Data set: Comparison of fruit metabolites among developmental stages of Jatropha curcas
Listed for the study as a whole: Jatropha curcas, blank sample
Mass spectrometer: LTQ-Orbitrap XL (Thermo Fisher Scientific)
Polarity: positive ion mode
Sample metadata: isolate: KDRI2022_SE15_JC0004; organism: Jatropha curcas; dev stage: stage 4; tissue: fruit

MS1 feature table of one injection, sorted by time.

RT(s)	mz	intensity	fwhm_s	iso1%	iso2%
1565	419.190	4.0e4	9	-	-
1567	509.217	1.1e5	9	30	-
1567	539.227	1.0e5	9	41	-
1567	574.265	9.3e4	9	-	-
1567	602.296	3.3e4	11	28	-
1572	415.449	3.4e4	15	-	-
1572	411.107	3.3e4	13	-	-
1574	130.008	1.6e5	135	-	-
1574	132.004	1.5e5	225	-	-
1574	342.264	9.7e4	10	23	-
1578	171.035	5.9e4	205	-	-
1578	235.168	3.4e4	27	-	-
1580	509.217	1.2e5	11	33	-
1580	574.265	8.0e4	11	35	-
1580	411.700	5.8e4	57	-	-
1582	292.202	2.1e5	11	17	-
1582	834.909	5.9e4	232	-	-
1582	1115.435	5.1e4	19	-	-
1582	320.233	4.5e4	11	-	-
1586	821.406	4.3e4	19	-	-
1588	807.345	1.7e5	23	50	12
1588	419.191	3.5e4	30	-	-
1589	235.185	1.1e5	27	24	-
1591	553.596	3.7e4	9	-	-
1593	260.089	4.4e4	104	-	-
1595	177.034	2.5e5	170	-	-
1595	1145.445	6.4e4	17	61	27
1599	785.513	8.4e4	9	39	-
1601	238.201	6.8e4	21	-	-
1601	151.097	5.1e4	23	-	-
1601	245.115	3.7e4	9	-	-
1603	280.248	1.1e5	13	23	-
1603	229.141	7.7e4	11	-	-
1605	546.613	4.6e4	23	-	-
1606	564.268	3.6e4	21	-	-
1610	553.261	4.2e4	62	-	-
1614	235.176	1.0e5	36	-	-
1614	235.185	9.2e4	25	-	-
1614	282.021	4.5e4	258	-	-
1614	419.442	3.4e4	19	-	-
1616	411.951	5.2e4	36	-	-
1618	132.004	1.5e5	26	-	-
1620	171.149	3.1e5	262	-	-
1620	110.020	7.3e4	163	-	-
1620	235.169	3.6e4	13	-	-
1621	216.159	4.9e4	11	-	-
1621	219.102	4.2e4	9	-	-
1623	415.198	5.6e4	55	-	-
1629	331.154	2.7e5	9	17	-
1629	150.014	5.4e4	146	-	-
1629	406.222	3.6e4	9	-	-
1635	546.278	8.0e4	159	-	-
1635	415.448	3.9e4	11	-	-
1637	174.128	4.5e4	100	-	-
1638	551.853	7.7e4	107	-	-
1640	113.964	4.6e4	136	-	-
1644	296.243	4.5e4	13	-	-
1648	100.112	7.5e4	40	-	-
1648	179.070	4.0e4	13	-	-
1650	632.307	2.0e5	11	29	9
1652	569.238	2.0e5	11	34	-
1652	604.275	1.8e5	11	29	-
1652	361.165	1.8e5	11	21	-
1652	345.133	1.3e5	9	22	-
1652	359.149	7.9e4	9	-	-
1652	389.159	7.9e4	11	18	-
1652	551.228	6.5e4	11	33	-
1652	609.231	6.2e4	11	43	-
1652	539.228	5.5e4	11	20	-
1652	357.133	3.7e4	8	-	-
1652	509.217	3.3e4	8	-	-
1654	235.186	9.9e4	13	-	-
1654	102.090	3.4e4	13	-	-
1657	834.407	6.0e4	179	-	-
1657	819.917	3.3e4	38	-	-
1676	600.295	6.3e4	10	22	-
1676	534.937	4.0e4	8	-	-
1676	556.607	3.3e4	27	-	-
1678	171.149	2.1e5	15	-	-
1686	533.297	3.7e4	10	-	-
1688	235.174	7.3e4	31	-	-
1690	569.238	7.0e4	10	28	-
1690	361.165	5.9e4	10	-	-
1690	632.307	5.9e4	12	26	-
1690	604.275	5.1e4	10	-	-
1690	345.133	3.4e4	8	-	-
1698	235.192	3.3e4	25	-	-
1699	171.149	2.2e5	60	-	-
1699	378.145	4.5e4	15	22	-
1707	345.060	5.4e4	8	-	-
1707	676.150	4.3e4	10	-	-
1719	235.186	9.3e4	58	-	-
1719	235.176	8.5e4	35	-	-
1730	128.143	6.2e4	11	-	-
1730	144.138	4.1e4	15	-	-
1732	103.131	6.6e4	41	-	-
1732	630.291	5.9e4	10	-	-
1732	585.233	4.4e4	10	35	-
1732	151.035	3.6e4	135	-	-
1734	794.314	5.3e4	10	44	-
1736	125.986	8.9e4	264	-	-
1736	116.107	8.1e4	68	9	-
1744	308.270	9.8e4	242	-	-
1751	167.013	1.1e5	110	-	-
1751	189.090	3.3e4	67	-	-
1753	1147.758	3.6e5	522	-	-
1753	235.174	5.5e4	14	-	-
1761	235.175	7.7e4	42	-	-
1767	235.186	7.8e4	114	-	-
1775	821.406	5.7e4	131	-	-
1777	235.169	3.4e4	48	-	-
1778	1149.764	4.2e4	433	25	-
1792	630.291	4.2e4	10	44	-
1798	341.138	4.8e4	10	24	-
1798	235.168	3.6e4	13	-	-
1800	195.138	7.7e4	11	12	-
1800	399.196	4.4e4	11	-	-
1800	383.151	3.4e4	10	-	-
1800	367.188	3.3e4	11	-	-
1802	293.211	3.0e5	11	16	-
1802	311.222	1.8e5	11	19	-
1802	275.200	1.6e5	11	16	-
1802	213.148	1.2e5	11	12	-
1802	351.214	1.1e5	11	19	-
1802	235.176	6.1e4	13	-	-
1802	352.248	3.5e4	10	-	-
1803	211.169	3.6e4	11	-	-
1805	235.169	3.5e4	82	-	-
1821	130.008	5.0e4	205	-	-
1826	171.149	1.6e5	90	-	-
1826	177.034	7.8e4	11	-	-
1834	645.292	3.4e4	8	36	-
1836	235.171	3.4e4	23	-	-
1840	235.191	3.6e4	78	-	-
1844	956.403	4.0e4	10	62	-
1846	979.479	9.4e4	11	53	12
1846	486.687	4.3e4	10	71	-
1846	951.448	3.4e4	10	-	-
1847	102.128	3.1e5	15	-	-
1849	171.149	1.6e5	15	-	-
1853	102.128	3.6e5	38	-	-
1853	235.175	7.4e4	123	-	-
1857	1148.761	1.3e5	513	-	-
1863	553.261	4.0e4	50	-	-
1867	235.170	3.4e4	42	-	-
1874	235.185	9.9e4	99	-	-
1874	535.271	3.3e4	13	-	-
1876	235.175	9.7e4	57	-	-
1878	132.004	5.3e4	19	-	-
1880	348.275	1.6e5	11	14	-
1880	376.306	1.1e5	11	26	-
1880	213.149	9.6e4	11	9	-
1880	295.227	8.9e4	11	18	-
1880	195.138	7.9e4	11	-	-
1880	415.449	3.7e4	15	-	-
1880	313.237	3.6e4	10	-	-
1886	478.293	4.6e4	38	-	-
1899	102.128	2.8e5	17	-	-
1899	235.171	3.3e4	42	-	-
1905	244.191	3.5e5	12	12	-
1905	289.248	8.0e4	12	16	-
1905	226.180	7.8e4	8	-	-
1907	104.107	7.2e4	103	-	-
1909	235.173	5.7e4	21	-	-
1909	235.170	4.4e4	27	-	-
1911	171.149	1.8e5	464	-	-
1914	102.128	3.5e5	31	-	-
1926	535.271	3.7e4	13	-	-
1935	132.004	6.0e4	138	-	-
1947	553.596	3.3e4	46	-	-
1949	235.175	9.1e4	53	-	-
1951	821.908	4.4e4	11	-	-
1958	158.003	2.8e5	40	-	-
1958	556.607	3.3e4	32	-	-
1960	102.128	3.1e5	71	-	-
1964	819.415	8.8e4	896	-	-
1975	449.266	2.1e5	78	26	-
1975	191.164	6.8e4	17	-	-
1975	214.180	6.7e4	23	15	-
1977	607.265	7.4e4	531	-	-
1979	235.185	9.5e4	19	-	-
1979	466.293	9.4e4	69	-	-
1979	235.176	8.1e4	23	-	-
1979	495.327	3.5e4	63	-	-
1979	259.238	3.4e4	25	-	-
1979	309.206	3.3e4	10	-	-
1981	431.256	4.8e4	75	-	-
1991	494.324	1.2e5	63	-	-
2002	535.270	5.0e4	11	-	-
2006	415.198	4.0e4	40	-	-
2010	293.211	4.1e4	10	-	-
2021	288.290	5.7e4	9	-	-
2021	470.357	3.7e4	235	-	-
2031	102.128	2.8e5	33	-	-
2032	337.274	2.9e5	84	-	-
2032	235.169	3.6e4	24	-	-
2034	481.312	1.0e5	63	-	-
2034	235.174	6.3e4	17	-	-
2036	237.102	4.8e4	44	36	-
2036	610.211	4.6e4	361	-	-
2038	338.277	6.5e4	86	-	-
2038	1043.525	4.2e4	59	60	-
2040	457.233	1.7e5	82	-	-
2042	869.494	9.5e4	52	47	-
2042	612.208	4.5e4	345	-	-
2044	235.185	1.2e5	35	17	-
2044	235.175	9.7e4	33	-	-
2044	1027.537	7.6e4	67	117	-
2044	473.206	6.7e4	73	-	-
2045	458.236	3.9e4	76	-	-
2055	418.243	9.8e4	67	-	-
2057	223.097	3.6e4	15	-	-
2060	316.285	1.1e5	11	18	-
2073	343.295	9.8e4	13	23	-
2075	235.174	7.0e4	41	-	-
2079	345.060	9.7e4	11	20	-
2081	553.595	4.0e4	9	-	-
2086	404.319	4.7e4	306	-	-
2088	546.613	5.0e4	166	-	-
2092	464.421	5.4e4	13	38	-
2096	509.287	7.2e4	31	24	-
2098	469.354	9.9e4	419	-	-
2098	415.448	4.3e4	38	-	-
2100	235.175	8.6e4	31	-	-
2107	228.269	1.2e5	19	16	-
2109	223.064	3.7e4	17	-	-
2119	235.186	8.7e4	131	-	-
2119	235.175	7.7e4	21	-	-
2125	541.948	3.3e4	139	-	-
2127	104.107	6.7e4	40	-	-
2134	235.175	6.8e4	40	-	-
2138	273.254	3.5e5	21	17	-
2140	250.178	5.8e4	21	-	-
2143	318.300	3.4e4	11	-	-
2147	551.853	8.1e4	141	-	-
2151	112.087	6.8e4	448	-	-
2151	235.175	6.7e4	47	-	-
2151	553.261	3.8e4	100	-	-
2168	294.257	4.5e4	18	-	-
2170	280.248	1.2e5	20	15	-
2170	294.270	6.9e4	14	13	85
2170	295.261	3.6e4	18	-	-
2171	322.295	1.7e5	22	-	-
2173	271.188	3.5e5	20	13	-
2173	173.154	1.3e5	18	12	-
2173	287.162	8.8e4	16	13	-
2173	294.272	6.1e4	20	15	-
2173	294.254	5.1e4	18	-	-
2173	115.112	4.2e4	20	-	-
2175	294.256	6.7e4	20	-	-
2179	328.248	7.0e4	13	17	-
2179	293.211	6.4e4	13	-	-
2180	356.280	1.6e5	11	19	-
2182	358.164	5.7e4	11	30	-
2184	677.374	3.4e5	11	37	9
2184	659.364	1.7e5	11	35	7
2184	353.269	1.6e5	11	19	-
2184	497.311	1.6e5	11	34	-
2184	699.356	1.3e5	11	45	5
2184	722.432	1.1e5	11	39	-
2184	515.322	5.4e4	11	43	-
2184	715.330	4.2e4	11	40	-
2194	535.271	3.7e4	37	-	-
2198	235.175	7.1e4	40	-	-
2199	730.538	6.7e4	178	-	-
2201	1139.652	1.4e5	469	-	-
2203	158.154	4.7e4	14	-	-
2208	253.092	3.3e5	15	10	-
2208	253.080	2.2e5	15	18	-
2208	253.104	8.0e4	9	-	-
2208	253.106	6.8e4	10	-	-
2208	253.064	6.2e4	9	-	-
2208	253.069	6.1e4	10	-	-
2208	254.095	5.8e4	12	-	-
2208	253.109	4.9e4	9	-	-
2208	527.147	4.8e4	10	-	-
2208	275.068	3.8e4	10	-	-
2210	505.165	3.2e5	9	37	4
2210	1140.656	9.0e4	458	-	-
2210	861.360	3.5e4	14	74	-
2212	253.091	1.9e5	17	17	-
2212	253.097	1.1e5	12	17	-
2213	253.099	8.2e4	13	23	-
2213	469.280	3.8e4	10	-	-
2215	504.317	4.5e4	8	-	-
2218	1193.665	1.9e5	13	-	-
2218	767.435	8.8e4	15	53	-
2218	1195.168	7.0e4	13	-	-
2220	395.240	1.7e5	16	50	-
2220	749.489	1.0e5	10	47	24
2220	767.569	8.7e4	11	50	-
2220	767.449	7.8e4	10	44	-
2220	1169.725	5.7e4	11	127	-
2220	1177.712	5.5e4	10	102	-
2220	1001.678	3.9e4	13	77	-
2220	767.412	3.8e4	10	58	-
2220	731.475	3.4e4	10	45	-
2220	636.385	3.4e4	10	55	-
2221	411.215	3.0e5	16	35	-
2221	786.477	2.8e5	13	75	-
2221	794.463	1.6e5	11	76	-
2221	798.546	1.2e5	13	39	-
2221	1375.779	1.2e5	13	63	33
2221	396.234	8.6e4	13	38	-
2221	384.255	7.3e4	11	51	-
2221	840.592	7.2e4	11	34	-
2221	1201.748	4.7e4	16	73	-
2221	868.588	3.4e4	11	-	-
2223	1194.166	1.9e5	15	77	-
2223	778.488	7.7e4	13	119	-
2223	767.401	5.6e4	13	-	-
2223	767.597	4.8e4	13	40	-
2223	410.712	4.3e4	15	-	-
2226	677.375	1.0e5	10	42	-
2226	722.433	5.1e4	10	46	-
2228	694.401	2.4e5	10	33	-
2228	353.269	1.1e5	10	21	-
2228	515.322	7.8e4	10	37	-
2228	699.357	5.4e4	10	37	-
2228	659.364	3.9e4	10	-	-
2231	535.605	3.4e4	20	-	-
2235	436.254	1.2e5	50	15	-
2237	1146.755	3.4e5	171	72	32
2237	417.240	2.0e5	48	20	-
2237	469.354	8.8e4	279	-	-
2237	293.211	8.0e4	11	16	-
2237	480.308	5.9e4	48	-	-
2237	311.222	4.3e4	19	-	-
2237	415.449	4.0e4	28	-	-
2237	1027.537	3.3e4	11	-	-
2239	452.277	1.2e5	66	-	-
2239	235.175	7.7e4	21	-	-
2242	235.186	6.6e4	36	-	-
2246	457.233	4.6e4	55	-	-
2248	235.185	9.4e4	64	-	-
2248	535.271	4.4e4	30	-	-
2248	504.317	3.8e4	10	-	-
2248	1028.039	3.8e4	41	-	-
2260	465.261	9.1e4	27	28	-
2260	483.272	8.8e4	29	-	-
2260	235.175	7.8e4	25	-	-
2260	102.034	5.4e4	65	-	-
2261	610.211	3.7e4	118	28	-
2263	522.355	1.9e5	38	-	-
2269	496.340	2.4e5	38	30	3
2269	292.248	1.8e5	13	14	-
2269	167.013	3.8e4	167	-	-
2271	523.359	5.5e4	33	18	-
2275	265.104	3.8e4	21	-	-
2277	358.295	3.5e4	17	-	-
2288	391.224	3.7e4	40	22	-
2294	125.986	3.6e4	182	-	-
2298	235.175	6.6e4	55	-	-
2298	535.271	5.3e4	19	-	-
2302	235.175	9.6e4	23	-	-
2302	235.185	8.8e4	32	-	-
2304	520.267	1.6e5	15	29	-
2304	1080.887	3.4e4	29	-	-
2306	102.128	2.2e5	335	-	-
2306	327.008	9.3e4	17	12	95
2306	834.909	5.3e4	179	-	-
2315	696.417	1.1e5	11	29	-
2315	476.277	6.5e4	11	26	-
2317	679.390	7.2e4	11	38	-
2326	171.149	1.4e5	123	-	-
2338	404.319	5.7e4	121	-	-
2338	359.076	4.3e4	13	-	-
2340	640.346	3.7e4	13	-	-
2342	595.288	2.6e5	13	30	5
2342	577.278	1.0e5	11	28	-
2342	612.315	9.1e4	13	33	-
2342	335.258	7.4e4	13	15	-
2342	102.093	3.4e4	8	-	-
2344	617.270	4.7e4	13	32	-
2347	488.301	6.7e4	15	-	-
2347	649.385	6.2e4	17	41	-
2347	526.291	4.3e4	15	34	-
2349	415.212	3.7e5	13	33	4
2349	432.238	2.1e5	13	27	-
2349	453.168	1.9e5	13	31	9
2349	437.194	1.2e5	13	23	-
2349	473.265	9.7e4	13	26	-
2349	790.243	5.7e4	17	46	105
2349	867.372	4.2e4	9	47	-
2351	446.254	4.2e4	15	28	-
2355	506.332	4.2e4	11	-	-
2361	235.185	8.8e4	63	-	-
2370	256.300	3.9e4	42	-	-
2372	293.211	6.8e4	11	23	-
2380	730.539	1.4e5	268	-	-
2382	235.176	7.3e4	57	-	-
2387	235.175	6.0e4	57	-	-
2389	360.311	3.8e4	10	-	-
2393	731.542	6.1e4	135	16	-
2401	492.308	7.9e4	30	25	-
2402	464.277	1.3e5	34	21	-
2402	429.240	7.7e4	34	-	-
2404	469.233	6.6e4	32	22	-
2408	447.251	2.8e5	36	27	-
2408	343.266	1.3e5	36	22	-
